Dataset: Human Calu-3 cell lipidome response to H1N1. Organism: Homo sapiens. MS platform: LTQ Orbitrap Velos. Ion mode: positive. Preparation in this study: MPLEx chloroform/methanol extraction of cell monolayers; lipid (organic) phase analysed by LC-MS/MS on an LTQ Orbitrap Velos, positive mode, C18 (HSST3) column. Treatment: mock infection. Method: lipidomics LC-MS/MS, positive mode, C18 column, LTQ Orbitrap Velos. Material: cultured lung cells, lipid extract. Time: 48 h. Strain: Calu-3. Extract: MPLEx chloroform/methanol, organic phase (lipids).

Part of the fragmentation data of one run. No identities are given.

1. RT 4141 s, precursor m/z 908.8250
mz: 184.1080; y: 8.2
mz: 185.1995; y: 4.4
mz: 311.3274; y: 22.0
mz: 312.3192; y: 4.4
mz: 550.2280; y: 5.3
mz: 561.6215; y: 7.4
mz: 563.5587; y: 100.0
mz: 575.6158; y: 11.1
mz: 595.6361; y: 4.0
mz: 609.5422; y: 5.8
mz: 625.9863; y: 6.8
mz: 635.6772; y: 7.1
mz: 637.7326; y: 13.4
mz: 638.4261; y: 5.5
mz: 666.6819; y: 4.8
mz: 848.6003; y: 5.2
mz: 849.6454; y: 14.9
mz: 862.8665; y: 3.7
mz: 873.8822; y: 14.5
mz: 889.8209; y: 5.0
mz: 890.8630; y: 8.4
mz: 891.8894; y: 27.6

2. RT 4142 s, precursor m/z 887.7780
mz: 95.0856; y: 6.0
mz: 99.9421; y: 3.4
mz: 103.9884; y: 3.1
mz: 127.0602; y: 3.1
mz: 140.0652; y: 3.4
mz: 155.9582; y: 3.0
mz: 171.0671; y: 3.5
mz: 184.0730; y: 100.0
mz: 185.0789; y: 6.5
mz: 232.9893; y: 2.8
mz: 243.9162; y: 3.5
mz: 518.5292; y: 3.8
mz: 548.9600; y: 3.7
mz: 590.5095; y: 2.8
mz: 631.5233; y: 5.1
mz: 632.5329; y: 13.1
mz: 633.5421; y: 8.2
mz: 634.5461; y: 11.0

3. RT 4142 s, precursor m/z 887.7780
mz: 263.0686; y: 10.6
mz: 575.9125; y: 7.4
mz: 606.5659; y: 10.8
mz: 609.4866; y: 5.8
mz: 611.6244; y: 7.7
mz: 620.7891; y: 7.3
mz: 622.6536; y: 7.9
mz: 632.1716; y: 55.0
mz: 632.8448; y: 80.5
mz: 633.7260; y: 100.0
mz: 634.6967; y: 74.2
mz: 635.7330; y: 25.1
mz: 660.7133; y: 12.6
mz: 663.8083; y: 5.5
mz: 735.4421; y: 10.1
mz: 764.7720; y: 11.7
mz: 790.6069; y: 8.5
mz: 821.0592; y: 5.3
mz: 826.2269; y: 6.9
mz: 858.3734; y: 9.8
mz: 861.1288; y: 6.1
mz: 884.4583; y: 12.1

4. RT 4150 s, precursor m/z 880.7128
mz: 184.0842; y: 84.5
mz: 288.0923; y: 21.5
mz: 325.1870; y: 24.9
mz: 375.0128; y: 38.6
mz: 500.7219; y: 34.2
mz: 508.3809; y: 24.2
mz: 532.6140; y: 25.6
mz: 548.1954; y: 24.3
mz: 577.7563; y: 18.9
mz: 594.5998; y: 29.2
mz: 597.5026; y: 29.5
mz: 598.6831; y: 83.4
mz: 612.1979; y: 26.2
mz: 624.6549; y: 41.5
mz: 625.5394; y: 100.0
mz: 674.3309; y: 37.7
mz: 820.2462; y: 17.0
mz: 821.3030; y: 26.8
mz: 821.9272; y: 61.6
mz: 826.7122; y: 18.0
mz: 862.9287; y: 75.0
mz: 864.9044; y: 44.7

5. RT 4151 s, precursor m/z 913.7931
mz: 563.3024; y: 13.0
mz: 585.5552; y: 28.3
mz: 631.6317; y: 55.2
mz: 633.5831; y: 100.0
mz: 634.5941; y: 23.5
mz: 657.5743; y: 46.6
mz: 658.6550; y: 43.2
mz: 659.5789; y: 18.2
mz: 660.5189; y: 15.0
mz: 685.7087; y: 17.4
mz: 872.1556; y: 14.6
mz: 894.8691; y: 19.2
mz: 896.0068; y: 26.3

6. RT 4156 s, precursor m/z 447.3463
mz: 119.1177; y: 36.1
mz: 141.1079; y: 71.5
mz: 151.0635; y: 17.0
mz: 163.1725; y: 35.1
mz: 203.0228; y: 47.5
mz: 207.2629; y: 22.0
mz: 219.2680; y: 45.3
mz: 235.2063; y: 37.7
mz: 266.0681; y: 64.1
mz: 289.1873; y: 96.4
mz: 293.1423; y: 36.6
mz: 309.2395; y: 63.9
mz: 319.2007; y: 25.7
mz: 324.1868; y: 34.8
mz: 354.1142; y: 23.7
mz: 369.1995; y: 65.3
mz: 373.2048; y: 26.8
mz: 386.9892; y: 98.5
mz: 389.7398; y: 100.0
mz: 412.3044; y: 16.4
mz: 429.4299; y: 64.1
mz: 430.3723; y: 67.8

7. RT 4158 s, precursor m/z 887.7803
mz: 98.8569; y: 6.4
mz: 170.8940; y: 5.8
mz: 184.0727; y: 100.0
mz: 185.0760; y: 10.6
mz: 206.8949; y: 6.1
mz: 210.9518; y: 5.6
mz: 210.9630; y: 5.8
mz: 250.9330; y: 6.5
mz: 344.6777; y: 5.4
mz: 381.3904; y: 7.1
mz: 436.0891; y: 6.0
mz: 455.7613; y: 7.1
mz: 587.7652; y: 6.1
mz: 612.8597; y: 7.1
mz: 662.7097; y: 7.3
mz: 733.0649; y: 7.2
mz: 887.7685; y: 15.5

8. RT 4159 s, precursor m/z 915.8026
mz: 125.0001; y: 5.1
mz: 184.0730; y: 100.0
mz: 185.0765; y: 10.6
mz: 269.1809; y: 3.8
mz: 274.2879; y: 3.1
mz: 278.0810; y: 3.4
mz: 397.1100; y: 3.6
mz: 527.0461; y: 4.1
mz: 544.2359; y: 3.2
mz: 549.2661; y: 4.2
mz: 639.0685; y: 3.5
mz: 661.5178; y: 4.0
mz: 796.7983; y: 3.6
mz: 915.8019; y: 34.8

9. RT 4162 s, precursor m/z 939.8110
mz: 143.0570; y: 5.1
mz: 184.0726; y: 39.4
mz: 214.7568; y: 5.3
mz: 257.2030; y: 5.4
mz: 291.2323; y: 19.8
mz: 333.3956; y: 4.6
mz: 444.0488; y: 4.6
mz: 633.5381; y: 4.8
mz: 641.2703; y: 5.1
mz: 683.5508; y: 6.0
mz: 787.9991; y: 4.4
mz: 884.0532; y: 4.0
mz: 934.4626; y: 4.6
mz: 939.8051; y: 100.0

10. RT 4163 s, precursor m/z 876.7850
mz: 571.4897; y: 13.7
mz: 573.5922; y: 10.5
mz: 575.5570; y: 22.7
mz: 576.5625; y: 23.2
mz: 577.5135; y: 27.3
mz: 578.6373; y: 13.7
mz: 579.5797; y: 14.4
mz: 595.5294; y: 100.0
mz: 597.5432; y: 91.2
mz: 599.5616; y: 21.6
mz: 601.6056; y: 12.9
mz: 602.6149; y: 11.7
mz: 603.5461; y: 17.8
mz: 604.5811; y: 17.6
mz: 605.6233; y: 11.7
mz: 621.5806; y: 49.2
mz: 623.5555; y: 71.2
mz: 625.5437; y: 11.9
mz: 649.6246; y: 12.5
mz: 817.6617; y: 63.0
mz: 841.7798; y: 10.8
mz: 859.8077; y: 91.8

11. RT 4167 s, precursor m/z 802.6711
mz: 184.0419; y: 100.0
mz: 262.3196; y: 3.8
mz: 383.1983; y: 4.4
mz: 516.4203; y: 7.8
mz: 550.4851; y: 6.4
mz: 567.5416; y: 9.4
mz: 631.6647; y: 6.2
mz: 742.9500; y: 15.5
mz: 744.1188; y: 9.3
mz: 756.7625; y: 4.7
mz: 759.0371; y: 11.7
mz: 784.5201; y: 6.7
mz: 786.2034; y: 4.5

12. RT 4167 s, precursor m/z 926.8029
mz: 465.4371; y: 19.6
mz: 467.4699; y: 25.9
mz: 493.4168; y: 12.0
mz: 495.4111; y: 21.9
mz: 577.6074; y: 13.5
mz: 578.5543; y: 9.8
mz: 579.5533; y: 91.3
mz: 580.5360; y: 12.9
mz: 599.5728; y: 28.8
mz: 602.5374; y: 14.2
mz: 603.5556; y: 18.3
mz: 626.6466; y: 14.5
mz: 627.5479; y: 15.5
mz: 645.5273; y: 42.4
mz: 671.5503; y: 25.7
mz: 739.6185; y: 16.1
mz: 749.7198; y: 10.8
mz: 750.6685; y: 24.0
mz: 867.7140; y: 10.4
mz: 892.8394; y: 10.6
mz: 908.8937; y: 14.3
mz: 909.8164; y: 100.0

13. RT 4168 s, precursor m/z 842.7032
mz: 526.2289; y: 43.3
mz: 559.8350; y: 29.5
mz: 587.4937; y: 12.0
mz: 601.5642; y: 56.8
mz: 612.8060; y: 100.0
mz: 732.2021; y: 47.4
mz: 799.9963; y: 26.5
mz: 800.7076; y: 77.7
mz: 806.0461; y: 62.9
mz: 806.8170; y: 56.8
mz: 807.9725; y: 36.8
mz: 817.0717; y: 59.4

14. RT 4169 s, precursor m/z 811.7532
mz: 261.1808; y: 26.1
mz: 289.1799; y: 15.9
mz: 313.3026; y: 23.1
mz: 317.3013; y: 6.2
mz: 471.5484; y: 5.8
mz: 473.4780; y: 7.1
mz: 479.4647; y: 5.8
mz: 481.5096; y: 87.9
mz: 499.5020; y: 100.0
mz: 501.5575; y: 5.7
mz: 517.5343; y: 41.5
mz: 527.4152; y: 20.8
mz: 545.5618; y: 13.2
mz: 555.5422; y: 30.8
mz: 557.7670; y: 5.4
mz: 569.6033; y: 8.6
mz: 571.6401; y: 5.3
mz: 573.5647; y: 7.1
mz: 583.5896; y: 9.8
mz: 611.6519; y: 40.4
mz: 793.8386; y: 26.9
mz: 794.7100; y: 6.7

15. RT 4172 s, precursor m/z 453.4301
mz: 85.1186; y: 14.2
mz: 99.1353; y: 31.5
mz: 109.0474; y: 19.7
mz: 113.1202; y: 29.0
mz: 123.1249; y: 18.2
mz: 127.1093; y: 25.6
mz: 137.1117; y: 15.8
mz: 141.1152; y: 39.3
mz: 155.1758; y: 28.7
mz: 169.2011; y: 32.0
mz: 179.1217; y: 13.8
mz: 183.2180; y: 13.1
mz: 193.1334; y: 12.2
mz: 197.1581; y: 88.0
mz: 207.2619; y: 8.8
mz: 213.1255; y: 18.5
mz: 225.0880; y: 67.0
mz: 239.2263; y: 17.2
mz: 263.3117; y: 31.5
mz: 281.2856; y: 100.0
mz: 297.2871; y: 27.5
mz: 309.3097; y: 8.3

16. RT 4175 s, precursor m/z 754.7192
mz: 363.3138; y: 17.2
mz: 364.3937; y: 26.2
mz: 365.3990; y: 15.8
mz: 390.2993; y: 17.5
mz: 392.3503; y: 58.4
mz: 393.4247; y: 14.5
mz: 394.3876; y: 12.3
mz: 425.3388; y: 9.9
mz: 480.5474; y: 12.6
mz: 481.4786; y: 18.1
mz: 495.4915; y: 33.2
mz: 509.4478; y: 22.9
mz: 537.4673; y: 9.8
mz: 549.4042; y: 11.8
mz: 571.6719; y: 17.2
mz: 613.7330; y: 53.4
mz: 656.7362; y: 17.9
mz: 694.6946; y: 10.6
mz: 695.4891; y: 39.7
mz: 696.7073; y: 11.4
mz: 736.5420; y: 100.0
mz: 737.6310; y: 52.2

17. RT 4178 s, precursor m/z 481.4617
mz: 113.1533; y: 11.3
mz: 135.0691; y: 22.1
mz: 137.0927; y: 16.1
mz: 141.0980; y: 12.8
mz: 153.1425; y: 7.1
mz: 169.1649; y: 42.3
mz: 183.1878; y: 28.0
mz: 185.2205; y: 6.9
mz: 197.1844; y: 14.1
mz: 211.1714; y: 8.6
mz: 213.1187; y: 12.1
mz: 241.2330; y: 46.0
mz: 255.1647; y: 13.4
mz: 263.2948; y: 55.6
mz: 264.2038; y: 10.2
mz: 281.2203; y: 100.0
mz: 291.2154; y: 10.7
mz: 308.3777; y: 25.9
mz: 309.3549; y: 51.0
mz: 318.2574; y: 7.0
mz: 421.2959; y: 11.8
mz: 463.4392; y: 18.0

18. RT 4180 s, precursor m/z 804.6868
mz: 184.1013; y: 100.0
mz: 221.1086; y: 4.9
mz: 461.3441; y: 8.7
mz: 483.2199; y: 6.0
mz: 519.2036; y: 4.2
mz: 522.5458; y: 71.0
mz: 547.4775; y: 18.3
mz: 548.5574; y: 15.8
mz: 549.8965; y: 15.5
mz: 550.6160; y: 43.4
mz: 551.4269; y: 8.8
mz: 552.5734; y: 10.2
mz: 563.5579; y: 14.7
mz: 576.6310; y: 60.3
mz: 593.4184; y: 8.2
mz: 604.5405; y: 21.2
mz: 688.1099; y: 4.5
mz: 768.4867; y: 12.4
mz: 774.5382; y: 7.3
mz: 784.0355; y: 11.0
mz: 786.9299; y: 35.4
mz: 798.6946; y: 15.1

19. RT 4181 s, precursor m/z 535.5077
mz: 123.1378; y: 17.2
mz: 149.1826; y: 12.5
mz: 151.1022; y: 19.0
mz: 163.1743; y: 10.8
mz: 165.0883; y: 11.8
mz: 177.9195; y: 11.2
mz: 205.0908; y: 48.8
mz: 211.1752; y: 55.2
mz: 223.2453; y: 31.3
mz: 225.2145; y: 38.2
mz: 233.1606; y: 19.1
mz: 237.2396; y: 38.0
mz: 251.2360; y: 40.2
mz: 279.3077; y: 18.2
mz: 281.3385; y: 28.4
mz: 285.2267; y: 19.9
mz: 299.3282; y: 100.0
mz: 307.3469; y: 66.9
mz: 313.3081; y: 91.9
mz: 461.5544; y: 38.1
mz: 477.1834; y: 12.4
mz: 517.5597; y: 13.4

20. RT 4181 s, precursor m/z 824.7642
mz: 184.0081; y: 7.2
mz: 496.5679; y: 3.9
mz: 497.5762; y: 1.9
mz: 522.6654; y: 2.3
mz: 523.5043; y: 34.7
mz: 524.5115; y: 85.9
mz: 525.4844; y: 97.3
mz: 526.4662; y: 2.0
mz: 539.5377; y: 1.9
mz: 549.5906; y: 18.2
mz: 550.5145; y: 69.5
mz: 551.5038; y: 87.6
mz: 552.5202; y: 11.1
mz: 553.5242; y: 13.9
mz: 565.6688; y: 2.5
mz: 577.5391; y: 17.0
mz: 578.5709; y: 77.2
mz: 579.5686; y: 100.0
mz: 607.7112; y: 1.6
mz: 619.7374; y: 1.9
mz: 765.6434; y: 54.6
mz: 807.6979; y: 39.7

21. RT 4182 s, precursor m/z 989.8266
mz: 581.6919; y: 22.1
mz: 683.7006; y: 33.5
mz: 685.5682; y: 30.8
mz: 707.5845; y: 51.8
mz: 711.5802; y: 41.0
mz: 722.7134; y: 21.6
mz: 733.2802; y: 55.1
mz: 806.5439; y: 39.1
mz: 843.0398; y: 36.8
mz: 861.4989; y: 22.4
mz: 884.0437; y: 48.5
mz: 891.8535; y: 26.8
mz: 894.0941; y: 34.7
mz: 905.1541; y: 21.2
mz: 928.0908; y: 21.3
mz: 929.6713; y: 57.9
mz: 947.0641; y: 25.5
mz: 954.0166; y: 28.0
mz: 967.0247; y: 25.8
mz: 971.2366; y: 100.0
mz: 972.0597; y: 88.4
mz: 973.0747; y: 35.7

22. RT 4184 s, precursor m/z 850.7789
mz: 523.4587; y: 1.9
mz: 537.5747; y: 27.2
mz: 538.5651; y: 50.6
mz: 549.5225; y: 32.5
mz: 550.4883; y: 92.0
mz: 551.5172; y: 100.0
mz: 552.4808; y: 3.2
mz: 565.7125; y: 2.9
mz: 566.5739; y: 6.5
mz: 569.5386; y: 1.5
mz: 575.5321; y: 4.7
mz: 576.5559; y: 17.1
mz: 577.5363; y: 24.4
mz: 578.5339; y: 23.4
mz: 579.5455; y: 25.6
mz: 597.5225; y: 1.6
mz: 603.6332; y: 6.7
mz: 604.5792; y: 24.5
mz: 605.5359; y: 36.6
mz: 626.6548; y: 2.3
mz: 791.6119; y: 8.1
mz: 833.7450; y: 47.3

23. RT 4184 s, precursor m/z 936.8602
mz: 231.0868; y: 9.8
mz: 492.5414; y: 16.9
mz: 603.6738; y: 58.8
mz: 608.2649; y: 11.7
mz: 634.8336; y: 21.5
mz: 637.8383; y: 15.2
mz: 639.4608; y: 36.7
mz: 651.6307; y: 25.0
mz: 655.8386; y: 30.7
mz: 658.5582; y: 37.2
mz: 677.6399; y: 12.7
mz: 680.6956; y: 10.4
mz: 683.5366; y: 20.3
mz: 718.0042; y: 10.0
mz: 753.9023; y: 9.0
mz: 795.2351; y: 17.2
mz: 810.9614; y: 18.3
mz: 876.7618; y: 18.8
mz: 877.9458; y: 25.9
mz: 906.4756; y: 10.2
mz: 919.1383; y: 100.0
mz: 920.0967; y: 19.2

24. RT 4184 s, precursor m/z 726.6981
mz: 232.2551; y: 16.4
mz: 309.1304; y: 16.2
mz: 317.3596; y: 14.3
mz: 348.3772; y: 14.0
mz: 363.2845; y: 17.7
mz: 364.3446; y: 58.2
mz: 425.2859; y: 20.6
mz: 493.5203; y: 14.1
mz: 573.1996; y: 15.1
mz: 581.5158; y: 15.1
mz: 585.6509; y: 21.7
mz: 606.7501; y: 16.8
mz: 613.7386; y: 15.0
mz: 634.6056; y: 13.9
mz: 635.9363; y: 14.6
mz: 666.5143; y: 38.6
mz: 667.5172; y: 33.1
mz: 682.3870; y: 17.4
mz: 708.0266; y: 37.4
mz: 708.8015; y: 26.8
mz: 709.4618; y: 100.0
mz: 710.3140; y: 23.8

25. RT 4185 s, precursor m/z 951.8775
mz: 351.2974; y: 9.4
mz: 520.6801; y: 8.3
mz: 548.5619; y: 19.0
mz: 549.6611; y: 12.4
mz: 574.3870; y: 13.0
mz: 602.6361; y: 14.3
mz: 603.6539; y: 10.4
mz: 604.6264; y: 11.4
mz: 625.6261; y: 78.2
mz: 647.6873; y: 10.9
mz: 648.8315; y: 9.4
mz: 652.5416; y: 21.7
mz: 653.6580; y: 10.2
mz: 671.5754; y: 100.0
mz: 673.5760; y: 22.1
mz: 687.6583; y: 9.2
mz: 767.9312; y: 9.0
mz: 784.6893; y: 12.8
mz: 874.9111; y: 11.2
mz: 893.8262; y: 9.5
mz: 935.2974; y: 22.3
mz: 935.9993; y: 85.9

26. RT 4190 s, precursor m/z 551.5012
mz: 123.0340; y: 13.7
mz: 125.0486; y: 3.7
mz: 135.1781; y: 5.8
mz: 137.0522; y: 8.4
mz: 163.1476; y: 3.7
mz: 165.0655; y: 8.9
mz: 211.1358; y: 15.1
mz: 212.2385; y: 11.5
mz: 222.1737; y: 4.0
mz: 237.1949; y: 5.4
mz: 238.2014; y: 12.8
mz: 239.2132; y: 100.0
mz: 240.2252; y: 8.2
mz: 265.2348; y: 10.1
mz: 266.2168; y: 25.9
mz: 285.3246; y: 4.3
mz: 294.2676; y: 3.9
mz: 313.3379; y: 5.2
mz: 321.2455; y: 3.6
mz: 322.3917; y: 6.8
mz: 477.5259; y: 5.1
mz: 495.4154; y: 4.7

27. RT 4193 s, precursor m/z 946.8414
mz: 549.5833; y: 84.6
mz: 551.4862; y: 26.9
mz: 560.5525; y: 30.6
mz: 575.8306; y: 27.6
mz: 576.8589; y: 36.4
mz: 577.5540; y: 56.9
mz: 636.4532; y: 32.5
mz: 642.5986; y: 55.5
mz: 647.7711; y: 61.0
mz: 664.5923; y: 44.6
mz: 674.5802; y: 27.5
mz: 689.5894; y: 25.6
mz: 690.5848; y: 100.0
mz: 763.8088; y: 29.0
mz: 776.7529; y: 33.7
mz: 828.9545; y: 54.1
mz: 902.8682; y: 32.4
mz: 905.1160; y: 23.6
mz: 917.9877; y: 24.5
mz: 927.9692; y: 27.0
mz: 928.9188; y: 49.7
mz: 929.6639; y: 59.9

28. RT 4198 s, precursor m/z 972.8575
mz: 209.2638; y: 17.3
mz: 358.1894; y: 29.8
mz: 370.2729; y: 6.5
mz: 465.4823; y: 14.8
mz: 575.7480; y: 27.3
mz: 602.8339; y: 9.9
mz: 625.7111; y: 32.3
mz: 667.6139; y: 13.7
mz: 668.4413; y: 10.2
mz: 690.5213; y: 6.4
mz: 728.6506; y: 22.6
mz: 744.6403; y: 10.4
mz: 829.5571; y: 12.4
mz: 884.9702; y: 36.5
mz: 913.8884; y: 30.4
mz: 914.9297; y: 17.1
mz: 932.8979; y: 34.4
mz: 954.0701; y: 77.4
mz: 954.8755; y: 52.9
mz: 955.8031; y: 100.0
mz: 971.0078; y: 15.4

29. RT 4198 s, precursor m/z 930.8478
mz: 97.1017; y: 2.0
mz: 100.1122; y: 100.0
mz: 131.1158; y: 1.8
mz: 184.0729; y: 36.3
mz: 267.7604; y: 1.6
mz: 392.0376; y: 1.6
mz: 443.3849; y: 1.7
mz: 497.0175; y: 1.9
mz: 503.5493; y: 1.7
mz: 520.6235; y: 2.1
mz: 549.4733; y: 2.1
mz: 604.5385; y: 5.7
mz: 625.5078; y: 3.4
mz: 626.5199; y: 5.8
mz: 646.1186; y: 1.5
mz: 647.5019; y: 6.5
mz: 648.5009; y: 13.8
mz: 671.4254; y: 2.0

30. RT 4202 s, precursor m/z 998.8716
mz: 478.5525; y: 13.1
mz: 518.3923; y: 14.1
mz: 578.5621; y: 19.4
mz: 602.8772; y: 14.0
mz: 603.6846; y: 43.1
mz: 656.6466; y: 10.4
mz: 657.6960; y: 14.9
mz: 698.8605; y: 17.1
mz: 702.6125; y: 15.2
mz: 716.0209; y: 40.2
mz: 726.1221; y: 15.8
mz: 788.9849; y: 9.3
mz: 845.0620; y: 11.8
mz: 867.3708; y: 25.3
mz: 936.2224; y: 10.8
mz: 938.8289; y: 65.1
mz: 939.8197; y: 18.0
mz: 953.2676; y: 25.2
mz: 957.9099; y: 14.3
mz: 963.5798; y: 34.2
mz: 964.3153; y: 10.5
mz: 980.9131; y: 100.0
